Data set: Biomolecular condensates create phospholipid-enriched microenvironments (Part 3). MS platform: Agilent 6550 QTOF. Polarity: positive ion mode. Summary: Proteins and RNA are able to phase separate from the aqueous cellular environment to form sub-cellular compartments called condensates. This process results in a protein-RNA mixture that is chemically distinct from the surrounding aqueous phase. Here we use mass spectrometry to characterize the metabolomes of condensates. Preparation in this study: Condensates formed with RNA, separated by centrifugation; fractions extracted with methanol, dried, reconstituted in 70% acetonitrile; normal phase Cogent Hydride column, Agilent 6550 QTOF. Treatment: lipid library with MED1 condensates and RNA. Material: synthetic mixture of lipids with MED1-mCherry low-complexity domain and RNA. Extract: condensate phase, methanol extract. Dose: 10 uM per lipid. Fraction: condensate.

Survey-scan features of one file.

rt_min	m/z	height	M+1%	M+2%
1.41	269.099	2.4e5	-	-
1.41	520.275	1.4e5	28	-
1.41	504.280	1.1e5	30	-
1.41	347.212	9.7e4	-	-
1.41	446.239	8.5e4	40	-
1.42	325.229	1.6e6	23	3
1.42	413.218	2.7e5	23	-
1.42	430.243	1.4e5	25	-
1.42	366.373	1.2e5	27	-
1.44	393.287	1.6e7	23	3
1.44	751.513	1.0e6	45	12
1.44	675.677	8.3e5	50	12
1.44	768.538	3.2e5	45	13
1.46	338.343	7.8e6	22	3
1.46	376.261	5.9e6	21	3
1.46	226.181	6.6e5	16	-
1.46	228.197	5.3e5	14	-
1.46	297.197	3.1e5	21	-
1.46	244.191	2.4e5	16	-
1.46	208.170	1.0e5	-	-
1.46	434.313	9.8e4	32	-
1.46	209.155	9.2e4	-	-
1.46	198.186	7.2e4	-	-
1.47	399.250	1.8e5	20	-
1.47	354.337	1.2e5	25	-
1.47	310.311	1.1e5	23	-
1.49	352.322	3.3e5	23	-
1.49	415.213	1.9e5	27	-
1.49	432.240	1.1e5	32	27
1.49	282.280	8.0e4	-	-
1.49	370.296	8.0e4	24	-
1.49	315.196	7.7e4	-	-
1.50	387.182	4.1e6	22	4
1.50	404.209	1.9e6	24	4
1.50	336.327	3.5e5	25	-
1.50	267.124	1.8e5	14	-
1.50	105.070	1.7e5	-	-
1.50	121.066	1.2e5	-	-
1.50	381.219	8.2e4	-	-
1.50	311.188	8.2e4	-	-
1.50	218.119	7.1e4	-	-
1.52	285.096	1.9e5	18	-
1.52	350.326	1.6e5	21	-
1.52	462.416	1.5e5	28	-
1.52	445.235	1.4e5	-	-
1.52	450.269	9.7e4	24	-
1.52	333.301	7.3e4	-	-
1.54	414.323	2.7e5	25	-
1.54	298.275	1.2e5	22	-
1.54	468.318	1.1e5	26	-
1.54	410.276	9.8e4	23	-
1.54	526.360	9.6e4	-	-
1.54	584.401	7.9e4	-	-
1.54	400.307	7.6e4	25	-
1.55	394.354	6.0e5	22	4
1.55	510.329	2.5e5	26	-
1.55	424.292	2.2e5	25	-
1.55	377.327	2.2e5	20	-
1.55	482.334	2.1e5	27	-
1.55	540.376	1.6e5	28	-
1.55	508.458	1.6e5	29	-
1.55	448.365	1.5e5	25	-
1.55	366.250	1.4e5	24	-
1.55	294.208	1.2e5	-	-
1.55	598.417	1.0e5	36	-
1.55	296.260	9.5e4	29	-
1.55	484.313	9.3e4	-	-
1.55	416.265	8.7e4	-	-
1.55	542.356	8.3e4	31	-
1.55	426.272	7.2e4	25	-
1.57	506.443	2.3e5	34	-
1.57	492.392	1.8e5	29	-
1.57	280.265	1.4e5	22	-
1.57	498.329	1.2e5	27	-
1.57	440.287	1.1e5	22	-
1.57	556.371	9.9e4	27	-
1.57	672.526	9.2e4	36	-
1.57	614.414	7.1e4	33	-
1.59	458.350	7.4e5	26	5
1.59	498.402	1.6e5	30	-
1.59	556.443	1.4e5	30	-
1.59	440.360	1.4e5	27	-
1.59	480.427	1.3e5	29	-
1.59	614.485	1.2e5	33	-
1.59	876.626	7.9e4	48	-
1.59	382.318	7.5e4	27	-
1.60	528.376	6.5e5	28	-
1.60	586.418	5.1e5	30	-
1.60	644.460	3.6e5	35	-
1.60	702.501	2.6e5	37	-
1.60	760.543	1.7e5	41	-
1.60	444.334	1.6e5	27	-
1.60	420.333	1.5e5	-	-
1.60	818.585	1.1e5	41	-
1.60	536.417	9.9e4	-	-
1.60	670.475	7.7e4	43	-
1.62	438.381	1.1e6	24	-
1.62	470.335	8.1e5	25	7
1.62	412.293	7.7e5	21	-
1.62	354.250	3.4e5	19	-
1.62	456.318	3.0e5	24	-
1.62	716.517	2.7e5	37	-
1.62	514.360	2.6e5	27	-
1.62	398.276	2.5e5	20	-
1.62	550.469	2.5e5	31	-
1.62	552.484	2.1e5	32	-
1.62	572.402	1.8e5	33	-
1.62	774.559	1.7e5	42	-
1.62	512.345	1.5e5	28	-
1.62	554.391	1.3e5	35	-
1.62	570.387	1.3e5	30	-
1.62	832.600	1.1e5	45	-
1.62	612.433	1.0e5	38	-
1.62	340.234	1.0e5	22	-
1.62	628.429	9.6e4	34	-
1.62	337.223	9.0e4	-	-
1.62	279.095	7.9e4	-	-
1.62	686.471	7.0e4	38	-
1.64	484.351	1.1e6	25	5
1.64	426.309	1.0e6	22	5
1.64	502.376	9.7e5	30	6
1.64	542.392	9.0e5	29	6
1.64	600.434	6.4e5	32	7
1.64	368.266	4.6e5	20	4
1.64	658.475	4.2e5	34	8
1.64	438.309	1.8e5	24	-
1.64	524.453	1.7e5	-	-
1.64	424.365	1.7e5	24	-
1.64	454.303	1.6e5	24	-
1.64	496.349	1.5e5	30	-
1.64	380.266	1.2e5	-	-
1.64	396.260	1.2e5	-	-
1.65	488.360	2.2e5	-	-
1.65	464.359	1.2e5	-	-
1.65	606.452	7.8e4	-	-
1.65	510.438	7.5e4	-	-
1.67	482.408	1.1e6	27	-
1.67	546.402	4.7e5	31	24
1.67	730.534	4.4e5	38	-
1.67	788.576	3.6e5	43	-
1.67	846.617	2.8e5	46	-
1.67	596.511	2.4e5	-	-
1.67	181.027	2.1e5	-	-
1.67	904.659	2.1e5	47	-
1.67	470.369	1.9e5	26	-
1.67	594.496	1.7e5	-	-
1.67	630.444	1.5e5	33	9
1.67	962.700	1.5e5	50	-
1.67	688.486	1.2e5	33	-
1.67	468.391	1.2e5	-	-
1.67	288.255	1.1e5	-	-
1.67	746.529	9.9e4	43	-
1.67	490.368	8.7e4	-	-
1.67	1020.742	8.2e4	-	-
1.67	804.571	7.9e4	43	-
1.69	498.366	1.3e6	25	-
1.69	556.409	1.0e6	31	-
1.69	526.433	7.8e5	30	-
1.69	672.492	5.4e5	36	-
1.69	906.673	3.6e5	47	-
1.69	964.715	2.6e5	53	-
1.69	549.417	2.0e5	63	-
1.69	1022.756	1.9e5	54	-
1.69	520.396	1.9e5	60	-
1.69	578.438	1.7e5	68	-
1.69	607.459	1.5e5	65	-
1.69	640.537	1.5e5	-	-
1.69	1080.798	1.4e5	-	-
1.69	636.479	1.3e5	66	-
1.69	665.501	1.0e5	74	-
1.69	1138.839	9.4e4	-	-
1.69	532.386	9.2e4	-	-
1.69	568.479	9.0e4	-	-
1.69	694.521	7.2e4	76	-
1.70	674.507	1.3e6	36	8
1.70	440.324	1.1e6	21	-
1.70	732.549	9.9e5	38	9
1.70	382.282	7.5e5	19	-
1.70	790.590	6.9e5	41	-
1.70	570.459	6.8e5	34	-
1.70	848.632	4.7e5	45	-
1.70	590.428	2.9e5	33	-
1.70	634.454	2.6e5	36	-
1.70	491.375	1.7e5	56	-
1.70	728.589	1.6e5	40	-
1.70	684.563	1.5e5	-	-
1.70	462.354	1.4e5	-	-
1.70	387.236	1.4e5	22	-
1.70	575.504	9.7e4	40	-
1.70	603.536	9.5e4	43	-
1.70	512.416	9.3e4	-	-
1.70	612.505	7.9e4	-	-
1.70	549.489	7.6e4	37	-
1.70	656.531	7.6e4	-	-
1.72	616.465	1.7e6	31	7
1.72	324.239	2.9e5	-	-
1.72	329.195	1.1e5	22	-
1.72	718.531	7.5e4	38	-
1.72	551.504	7.2e4	38	-
1.74	293.100	5.5e6	11	2
